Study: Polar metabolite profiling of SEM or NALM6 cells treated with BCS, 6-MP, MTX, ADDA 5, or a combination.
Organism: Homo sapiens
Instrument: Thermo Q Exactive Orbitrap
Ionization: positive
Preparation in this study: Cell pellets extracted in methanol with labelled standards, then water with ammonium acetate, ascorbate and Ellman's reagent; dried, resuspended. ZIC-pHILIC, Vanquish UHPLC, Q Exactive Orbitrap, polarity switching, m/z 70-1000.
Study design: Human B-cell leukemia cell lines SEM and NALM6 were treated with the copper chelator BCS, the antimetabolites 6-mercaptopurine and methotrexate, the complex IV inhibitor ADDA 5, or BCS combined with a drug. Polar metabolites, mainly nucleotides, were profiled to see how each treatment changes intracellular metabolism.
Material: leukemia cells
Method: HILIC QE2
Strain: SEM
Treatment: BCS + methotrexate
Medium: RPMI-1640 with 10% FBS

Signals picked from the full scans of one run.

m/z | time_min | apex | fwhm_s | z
283.092 | 2.75 | 1.1e6 | 18 | -
298.096 | 2.75 | 8.0e5 | 18 | -
110.024 | 2.75 | 6.2e5 | 15 | -
136.039 | 2.75 | 2.6e5 | 38 | -
559.058 | 2.75 | 1.5e5 | 12 | -
227.102 | 2.77 | 3.8e5 | 69 | -
357.129 | 2.77 | 3.2e5 | 27 | -
368.080 | 2.77 | 2.7e5 | 31 | -
199.108 | 2.77 | 2.2e5 | 51 | -
130.086 | 2.79 | 4.4e5 | 40 | -
587.127 | 2.79 | 1.8e5 | 10 | -
190.050 | 2.79 | 1.6e5 | 32 | -
140.034 | 2.79 | 1.4e5 | 18 | -
299.087 | 2.82 | 8.4e5 | 21 | -
206.066 | 2.82 | 4.6e5 | 15 | -
281.076 | 2.82 | 3.4e5 | 21 | -
147.092 | 2.82 | 3.1e5 | 75 | -
228.069 | 2.82 | 2.8e5 | 32 | -
285.071 | 2.82 | 2.1e5 | 35 | -
284.095 | 2.82 | 2.0e5 | 13 | -
332.331 | 2.84 | 3.3e5 | 34 | -
343.077 | 2.84 | 3.2e5 | 27 | -
228.048 | 2.84 | 2.4e5 | 21 | -
265.070 | 2.84 | 2.2e5 | 12 | -
321.069 | 2.84 | 2.1e5 | 13 | -
325.066 | 2.84 | 2.0e5 | 32 | -
161.071 | 2.84 | 1.5e5 | 10 | -
175.123 | 2.84 | 1.4e5 | 13 | -
178.050 | 2.84 | 1.4e5 | 22 | -
176.082 | 2.84 | 1.2e5 | 9 | -
347.080 | 2.87 | 1.1e6 | 37 | 1
268.129 | 2.87 | 5.2e5 | 34 | -
96.044 | 2.87 | 3.2e5 | 22 | -
208.154 | 2.87 | 2.2e5 | 16 | -
154.097 | 2.87 | 1.9e5 | 19 | -
424.080 | 2.87 | 1.8e5 | 32 | -
172.133 | 2.87 | 1.8e5 | 60 | -
257.096 | 2.89 | 6.0e5 | 19 | -
576.089 | 2.89 | 4.7e5 | 41 | -
109.076 | 2.89 | 1.9e5 | 19 | -
278.113 | 2.92 | 7.2e5 | 38 | 1
278.074 | 2.92 | 6.8e5 | 21 | -
180.065 | 2.92 | 3.4e5 | 24 | -
525.100 | 2.92 | 2.0e5 | 44 | -
260.064 | 2.92 | 1.4e5 | 7 | -
191.045 | 2.94 | 2.1e5 | 13 | -
191.164 | 2.94 | 1.8e5 | 59 | -
281.113 | 2.94 | 1.8e5 | 35 | -
148.087 | 2.94 | 1.6e5 | 29 | -
175.050 | 2.94 | 1.6e5 | 15 | -
126.066 | 2.94 | 1.5e5 | 10 | -
72.044 | 2.94 | 1.3e5 | 7 | -
190.061 | 2.97 | 3.8e5 | 19 | -
152.082 | 2.97 | 3.1e5 | 24 | -
351.064 | 2.97 | 2.2e5 | 27 | -
196.060 | 2.99 | 8.4e5 | 31 | -
211.071 | 2.99 | 5.8e5 | 35 | -
157.035 | 2.99 | 4.7e5 | 15 | -
418.024 | 2.99 | 4.3e5 | 28 | -
128.051 | 2.99 | 4.1e5 | 12 | -
118.050 | 2.99 | 3.1e5 | 10 | -
74.060 | 2.99 | 2.8e5 | 21 | -
419.016 | 2.99 | 2.5e5 | 21 | -
163.133 | 2.99 | 2.0e5 | 83 | -
89.071 | 2.99 | 1.7e5 | 9 | -
559.058 | 2.99 | 1.6e5 | 7 | -
81.045 | 2.99 | 1.1e5 | 31 | -
355.063 | 3.02 | 6.6e5 | 18 | 1
524.098 | 3.02 | 5.9e5 | 49 | -
120.048 | 3.02 | 4.9e5 | 15 | -
233.092 | 3.02 | 4.3e5 | 32 | -
194.092 | 3.02 | 3.1e5 | 50 | -
210.087 | 3.02 | 2.1e5 | 47 | -
213.160 | 3.02 | 1.9e5 | 16 | -
154.061 | 3.02 | 1.9e5 | 15 | -
577.092 | 3.02 | 1.4e5 | 16 | -
124.039 | 3.04 | 4.9e5 | 25 | -
80.021 | 3.04 | 3.8e5 | 16 | -
212.102 | 3.04 | 3.7e5 | 38 | -
355.005 | 3.04 | 3.4e5 | 31 | -
324.036 | 3.04 | 2.0e5 | 16 | -
299.123 | 3.04 | 1.7e5 | 40 | -
146.980 | 3.07 | 2.7e5 | 50 | -
289.102 | 3.07 | 2.0e5 | 29 | -
190.107 | 3.07 | 1.7e5 | 46 | -
761.990 | 3.07 | 1.6e5 | 12 | -
231.097 | 3.07 | 1.3e5 | 9 | -
114.055 | 3.09 | 1.1e6 | 16 | -
304.299 | 3.09 | 1.1e6 | 35 | 1
363.025 | 3.09 | 9.3e5 | 19 | 1
129.075 | 3.09 | 7.0e5 | 13 | -
194.045 | 3.09 | 6.2e5 | 18 | -
180.113 | 3.09 | 5.4e5 | 18 | -
162.103 | 3.09 | 5.0e5 | 21 | -
240.079 | 3.09 | 4.5e5 | 19 | -
289.055 | 3.09 | 3.9e5 | 27 | -
79.023 | 3.09 | 3.8e5 | 13 | -
307.038 | 3.09 | 3.8e5 | 21 | -
324.064 | 3.09 | 3.7e5 | 47 | -
324.017 | 3.09 | 3.4e5 | 19 | -
142.123 | 3.09 | 2.8e5 | 46 | -
352.059 | 3.09 | 2.3e5 | 31 | -
216.050 | 3.09 | 2.2e5 | 18 | -
234.077 | 3.09 | 2.0e5 | 44 | -
409.015 | 3.09 | 1.5e5 | 16 | -
543.091 | 3.09 | 1.5e5 | 15 | -
502.243 | 3.09 | 1.3e5 | 21 | -
263.096 | 3.09 | 1.2e5 | 9 | -
144.982 | 3.11 | 7.2e5 | 47 | -
170.117 | 3.11 | 6.8e5 | 25 | -
167.095 | 3.11 | 5.6e5 | 42 | -
120.065 | 3.11 | 5.5e5 | 89 | -
280.129 | 3.11 | 2.6e5 | 28 | -
207.124 | 3.11 | 2.2e5 | 22 | -
158.081 | 3.11 | 2.1e5 | 67 | -
170.092 | 3.11 | 2.0e5 | 45 | -
298.139 | 3.11 | 1.8e5 | 25 | -
385.087 | 3.11 | 1.7e5 | 19 | -
169.086 | 3.11 | 1.3e5 | 7 | -
124.087 | 3.14 | 8.1e5 | 6 | -
547.059 | 3.14 | 7.4e5 | 40 | -
216.087 | 3.14 | 4.6e5 | 25 | -
257.113 | 3.14 | 3.3e5 | 45 | -
228.098 | 3.14 | 3.1e5 | 19 | -
246.097 | 3.14 | 2.7e5 | 34 | -
239.102 | 3.14 | 2.6e5 | 46 | -
140.082 | 3.14 | 2.3e5 | 29 | -
242.077 | 3.14 | 1.5e5 | 7 | -
391.074 | 3.14 | 1.4e5 | 15 | -
185.044 | 3.16 | 5.7e5 | 19 | -
112.039 | 3.16 | 4.8e5 | 18 | -
132.066 | 3.16 | 4.7e5 | 16 | -
226.071 | 3.16 | 2.2e5 | 63 | -
246.170 | 3.16 | 2.0e5 | 19 | -
365.095 | 3.16 | 1.8e5 | 29 | -
123.092 | 3.16 | 1.6e5 | 81 | -
255.108 | 3.16 | 1.5e5 | 12 | -
148.063 | 3.16 | 1.3e5 | 29 | -
158.118 | 3.16 | 1.2e5 | 19 | -
297.107 | 3.19 | 9.3e5 | 54 | -
253.082 | 3.19 | 5.2e5 | 22 | 1
130.050 | 3.19 | 4.4e5 | 31 | -
418.069 | 3.19 | 4.0e5 | 25 | -
451.026 | 3.19 | 3.1e5 | 25 | -
224.103 | 3.19 | 2.5e5 | 54 | -
188.128 | 3.19 | 2.2e5 | 34 | -
447.113 | 3.19 | 1.7e5 | 38 | -
226.082 | 3.19 | 1.4e5 | 7 | -
202.180 | 3.19 | 1.4e5 | 35 | -
274.055 | 3.19 | 1.1e5 | 15 | -
312.116 | 3.19 | 1.1e5 | 10 | -
335.085 | 3.21 | 2.8e5 | 19 | -
548.062 | 3.21 | 1.9e5 | 38 | -
124.112 | 3.21 | 1.9e5 | 35 | -
172.060 | 3.24 | 4.6e5 | 21 | -
184.084 | 3.24 | 3.9e5 | 28 | -
437.166 | 3.24 | 2.0e5 | 31 | -
284.087 | 3.24 | 2.0e5 | 18 | -
384.139 | 3.24 | 1.7e5 | 22 | -
198.076 | 3.24 | 1.6e5 | 79 | -
72.044 | 3.24 | 1.1e5 | 12 | -
159.076 | 3.26 | 9.9e5 | 64 | -
446.111 | 3.26 | 6.7e5 | 44 | -
140.071 | 3.26 | 5.4e5 | 16 | -
168.011 | 3.26 | 2.2e5 | 16 | -
308.124 | 3.26 | 2.2e5 | 38 | -
184.108 | 3.26 | 2.2e5 | 25 | -
178.050 | 3.26 | 1.7e5 | 25 | -
338.134 | 3.26 | 1.7e5 | 35 | -
467.090 | 3.26 | 1.6e5 | 25 | -
342.129 | 3.26 | 1.2e5 | 9 | -
536.165 | 3.26 | 1.0e5 | 15 | -
414.114 | 3.29 | 3.6e5 | 22 | -
501.135 | 3.29 | 2.5e5 | 22 | -
498.879 | 3.29 | 2.4e5 | 35 | -
626.012 | 3.29 | 2.4e5 | 19 | -
204.123 | 3.29 | 2.2e5 | 38 | -
775.638 | 3.29 | 1.2e5 | 12 | -
268.081 | 3.29 | 1.2e5 | 19 | -
126.055 | 3.31 | 8.5e5 | 31 | -
327.118 | 3.31 | 6.7e5 | 54 | -
196.108 | 3.31 | 5.6e5 | 28 | -
157.170 | 3.31 | 3.1e5 | 48 | -
283.056 | 3.31 | 1.5e5 | 12 | -
274.092 | 3.31 | 1.4e5 | 17 | -
350.059 | 3.31 | 1.3e5 | 26 | -
175.123 | 3.31 | 1.3e5 | 22 | -
311.073 | 3.33 | 6.7e5 | 18 | -
269.113 | 3.33 | 5.8e5 | 39 | -
316.066 | 3.33 | 3.7e5 | 41 | -
303.070 | 3.33 | 3.2e5 | 19 | -
254.113 | 3.33 | 2.9e5 | 23 | -
187.071 | 3.33 | 2.2e5 | 23 | -
108.044 | 3.33 | 1.8e5 | 15 | -
200.092 | 3.33 | 1.6e5 | 17 | -
147.076 | 3.33 | 1.6e5 | 16 | -
168.104 | 3.33 | 1.4e5 | 16 | -
443.092 | 3.36 | 4.9e5 | 31 | -
193.159 | 3.36 | 2.0e5 | 62 | -
256.263 | 3.36 | 2.0e5 | 82 | -
326.134 | 3.36 | 2.0e5 | 65 | -
160.087 | 3.36 | 1.5e5 | 10 | -
150.068 | 3.36 | 1.2e5 | 9 | -
358.367 | 3.36 | 1.2e5 | 12 | -
166.105 | 3.38 | 2.8e5 | 15 | -
97.076 | 3.38 | 2.3e5 | 20 | -
484.901 | 3.38 | 2.1e5 | 41 | -
288.119 | 3.38 | 1.7e5 | 16 | -
349.096 | 3.38 | 1.5e5 | 10 | -
350.156 | 3.38 | 1.5e5 | 15 | -
228.086 | 3.38 | 1.3e5 | 15 | -
245.113 | 3.38 | 1.2e5 | 18 | -
211.140 | 3.38 | 1.1e5 | 15 | -
185.099 | 3.41 | 4.2e5 | 17 | -
328.077 | 3.41 | 2.3e5 | 44 | -
324.118 | 3.41 | 1.5e5 | 33 | -
329.097 | 3.43 | 1.3e6 | 19 | -
311.087 | 3.43 | 5.8e5 | 22 | -
284.124 | 3.43 | 2.5e5 | 45 | -
199.071 | 3.43 | 2.0e5 | 35 | -
336.325 | 3.43 | 1.8e5 | 50 | -
168.103 | 3.43 | 1.6e5 | 12 | -
107.060 | 3.43 | 1.6e5 | 29 | -
768.986 | 3.43 | 1.4e5 | 23 | -
248.103 | 3.43 | 1.3e5 | 12 | -
594.041 | 3.46 | 9.6e5 | 23 | 1
343.129 | 3.46 | 7.3e5 | 12 | -
211.088 | 3.46 | 4.9e5 | 19 | -
169.061 | 3.46 | 4.2e5 | 19 | -
377.164 | 3.46 | 3.9e5 | 19 | -
192.081 | 3.46 | 3.5e5 | 16 | -
200.103 | 3.46 | 3.2e5 | 17 | -
166.106 | 3.46 | 2.3e5 | 9 | -
182.093 | 3.46 | 2.3e5 | 38 | -
912.845 | 3.46 | 1.9e5 | 23 | -
444.098 | 3.46 | 1.9e5 | 31 | -
421.334 | 3.46 | 1.8e5 | 140 | -
172.141 | 3.46 | 1.8e5 | 66 | -
265.081 | 3.46 | 1.5e5 | 25 | -
910.848 | 3.48 | 5.9e5 | 22 | -
374.127 | 3.48 | 5.1e5 | 36 | -
166.090 | 3.48 | 3.2e5 | 22 | -
287.123 | 3.48 | 3.0e5 | 67 | -
289.065 | 3.48 | 3.0e5 | 17 | -
411.096 | 3.48 | 2.9e5 | 44 | -
154.073 | 3.48 | 2.8e5 | 20 | -
318.081 | 3.48 | 2.3e5 | 30 | -
474.009 | 3.48 | 1.8e5 | 12 | -
328.063 | 3.48 | 1.8e5 | 13 | -
273.108 | 3.48 | 1.7e5 | 73 | -
122.079 | 3.48 | 1.6e5 | 17 | -
780.588 | 3.48 | 1.3e5 | 25 | -
256.081 | 3.48 | 1.1e5 | 15 | -
193.078 | 3.50 | 1.2e6 | 19 | 1
152.071 | 3.50 | 1.1e6 | 16 | -
186.089 | 3.50 | 9.4e5 | 19 | -
142.050 | 3.50 | 8.9e5 | 45 | -
119.060 | 3.50 | 4.1e5 | 36 | -
100.039 | 3.50 | 3.9e5 | 16 | -
470.032 | 3.50 | 3.3e5 | 72 | -
222.097 | 3.50 | 3.1e5 | 16 | -
453.161 | 3.50 | 2.6e5 | 51 | -
442.912 | 3.50 | 2.5e5 | 62 | -
483.908 | 3.50 | 2.0e5 | 36 | -
168.079 | 3.50 | 2.0e5 | 17 | -
907.890 | 3.50 | 1.8e5 | 30 | -
344.097 | 3.50 | 1.4e5 | 28 | -
138.079 | 3.50 | 1.4e5 | 20 | -
372.115 | 3.50 | 1.2e5 | 17 | -
111.055 | 3.53 | 1.2e6 | 22 | -
354.129 | 3.53 | 2.1e5 | 42 | -
243.108 | 3.53 | 2.0e5 | 15 | -
185.160 | 3.53 | 1.7e5 | 17 | -
245.065 | 3.53 | 1.6e5 | 14 | -
482.157 | 3.53 | 1.6e5 | 7 | -
900.856 | 3.53 | 1.3e5 | 15 | -
180.175 | 3.53 | 1.2e5 | 10 | -
377.144 | 3.53 | 1.1e5 | 12 | -
144.065 | 3.55 | 6.4e5 | 30 | -
242.113 | 3.55 | 2.7e5 | 29 | -
206.066 | 3.55 | 2.7e5 | 19 | -
209.013 | 3.55 | 1.8e5 | 72 | -
185.105 | 3.55 | 1.7e5 | 23 | -
235.069 | 3.58 | 3.5e5 | 20 | -
134.060 | 3.58 | 3.4e5 | 16 | -
381.090 | 3.58 | 2.9e5 | 19 | -
152.082 | 3.58 | 1.6e5 | 13 | -
271.045 | 3.58 | 1.6e5 | 17 | -
116.071 | 3.58 | 1.4e5 | 13 | -
444.379 | 3.58 | 1.1e5 | 17 | -
876.919 | 3.60 | 2.9e5 | 32 | -
174.103 | 3.60 | 2.5e5 | 20 | -
385.048 | 3.60 | 2.2e5 | 20 | -
254.077 | 3.60 | 1.9e5 | 22 | -
502.243 | 3.60 | 1.9e5 | 19 | -
84.508 | 3.60 | 1.6e5 | 7 | -
133.079 | 3.60 | 1.6e5 | 54 | -
157.097 | 3.60 | 1.3e5 | 14 | -
175.148 | 3.60 | 1.3e5 | 16 | -
200.184 | 3.60 | 1.2e5 | 9 | -
184.060 | 3.63 | 7.4e5 | 19 | -
323.104 | 3.63 | 6.2e5 | 12 | -
114.068 | 3.63 | 4.5e5 | 17 | -
185.102 | 3.63 | 4.3e5 | 26 | -
548.010 | 3.63 | 2.8e5 | 28 | -
178.159 | 3.63 | 2.1e5 | 99 | -
150.027 | 3.63 | 1.9e5 | 90 | -
82.052 | 3.63 | 1.5e5 | 7 | -
234.133 | 3.65 | 3.8e5 | 52 | -
434.101 | 3.65 | 3.4e5 | 20 | -
138.066 | 3.65 | 2.5e5 | 13 | -
150.103 | 3.65 | 2.5e5 | 43 | -
128.071 | 3.65 | 2.4e5 | 70 | -
270.315 | 3.65 | 1.8e5 | 59 | -
491.104 | 3.65 | 1.2e5 | 13 | -
269.046 | 3.67 | 8.5e5 | 13 | -
156.077 | 3.67 | 7.6e5 | 16 | -
875.917 | 3.67 | 7.1e5 | 29 | -
905.893 | 3.67 | 4.9e5 | 25 | 1
115.039 | 3.67 | 4.2e5 | 16 | -
354.074 | 3.67 | 2.0e5 | 17 | -
572.009 | 3.67 | 1.9e5 | 12 | -
157.030 | 3.67 | 1.8e5 | 6 | -
685.019 | 3.70 | 3.5e5 | 22 | -
235.007 | 3.70 | 3.5e5 | 17 | -
395.089 | 3.70 | 3.1e5 | 12 | -
467.910 | 3.70 | 2.3e5 | 28 | -
169.069 | 3.70 | 2.2e5 | 33 | -
268.049 | 3.70 | 2.1e5 | 12 | -
523.955 | 3.70 | 1.7e5 | 33 | -
345.068 | 3.70 | 1.6e5 | 12 | -
229.199 | 3.70 | 1.5e5 | 61 | -
178.069 | 3.70 | 1.5e5 | 17 | -
468.904 | 3.72 | 2.3e5 | 36 | -
121.040 | 3.72 | 1.6e5 | 25 | -
217.107 | 3.72 | 1.5e5 | 35 | -
165.991 | 3.72 | 1.2e5 | 6 | -
846.903 | 3.75 | 6.2e5 | 26 | 1
108.068 | 3.75 | 1.7e5 | 33 | -
270.060 | 3.75 | 1.7e5 | 17 | -
770.562 | 3.75 | 1.3e5 | 17 | -
796.582 | 3.75 | 1.2e5 | 16 | -
874.923 | 3.77 | 8.6e5 | 33 | -
150.055 | 3.77 | 4.7e5 | 33 | -
382.069 | 3.77 | 4.5e5 | 42 | -
315.118 | 3.77 | 4.2e5 | 71 | -
522.027 | 3.77 | 3.0e5 | 52 | -
109.076 | 3.77 | 2.5e5 | 22 | -
229.064 | 3.77 | 2.1e5 | 16 | -
190.050 | 3.77 | 2.0e5 | 100 | -
101.071 | 3.77 | 1.8e5 | 17 | -
328.112 | 3.77 | 1.7e5 | 42 | -
209.154 | 3.77 | 1.6e5 | 12 | -
136.039 | 3.77 | 1.4e5 | 14 | -
312.114 | 3.77 | 1.3e5 | 19 | -
370.124 | 3.77 | 1.2e5 | 23 | -
449.968 | 3.79 | 8.0e5 | 65 | -
153.066 | 3.79 | 7.4e5 | 54 | -
199.027 | 3.79 | 2.3e5 | 25 | -
272.087 | 3.79 | 2.0e5 | 19 | -
413.081 | 3.79 | 1.6e5 | 38 | -
769.590 | 3.79 | 1.3e5 | 14 | -
718.537 | 3.79 | 1.2e5 | 22 | -
180.175 | 3.79 | 1.1e5 | 6 | -
228.087 | 3.79 | 1.0e5 | 12 | -
389.118 | 3.79 | 1.0e5 | 12 | -
162.076 | 3.82 | 1.0e6 | 69 | -
446.003 | 3.82 | 5.4e5 | 17 | -
337.048 | 3.82 | 2.1e5 | 30 | -
190.107 | 3.82 | 1.4e5 | 25 | -
436.044 | 3.82 | 1.3e5 | 12 | -
815.634 | 3.82 | 1.2e5 | 17 | -
87.399 | 3.82 | 1.0e5 | 13 | -
480.948 | 3.84 | 2.9e5 | 58 | -
399.103 | 3.84 | 2.7e5 | 38 | -
127.050 | 3.84 | 2.2e5 | 23 | -
84.508 | 3.84 | 1.7e5 | 7 | -
481.941 | 3.84 | 1.4e5 | 23 | -
422.977 | 3.87 | 1.2e5 | 48 | -
224.055 | 3.87 | 1.1e5 | 9 | -
316.102 | 3.87 | 1.1e5 | 48 | -
431.093 | 3.89 | 1.9e5 | 55 | -
364.009 | 3.89 | 1.8e5 | 16 | -
160.060 | 3.89 | 1.7e5 | 30 | -
299.123 | 3.89 | 1.4e5 | 26 | -
294.006 | 3.89 | 1.3e5 | 10 | -
445.728 | 3.89 | 1.3e5 | 52 | -
196.060 | 3.91 | 1.2e6 | 56 | -
369.092 | 3.91 | 3.5e5 | 66 | -
213.160 | 3.91 | 2.5e5 | 54 | -
213.059 | 3.91 | 2.1e5 | 48 | -
265.062 | 3.91 | 1.5e5 | 49 | -
312.017 | 3.91 | 1.1e5 | 19 | -
456.125 | 3.91 | 1.0e5 | 17 | -
306.006 | 3.94 | 6.7e5 | 20 | -
255.097 | 3.94 | 4.6e5 | 43 | -
428.951 | 3.94 | 4.5e5 | 51 | -
181.991 | 3.94 | 2.1e5 | 16 | -
257.050 | 3.94 | 1.6e5 | 13 | -
241.150 | 3.94 | 1.4e5 | 43 | -
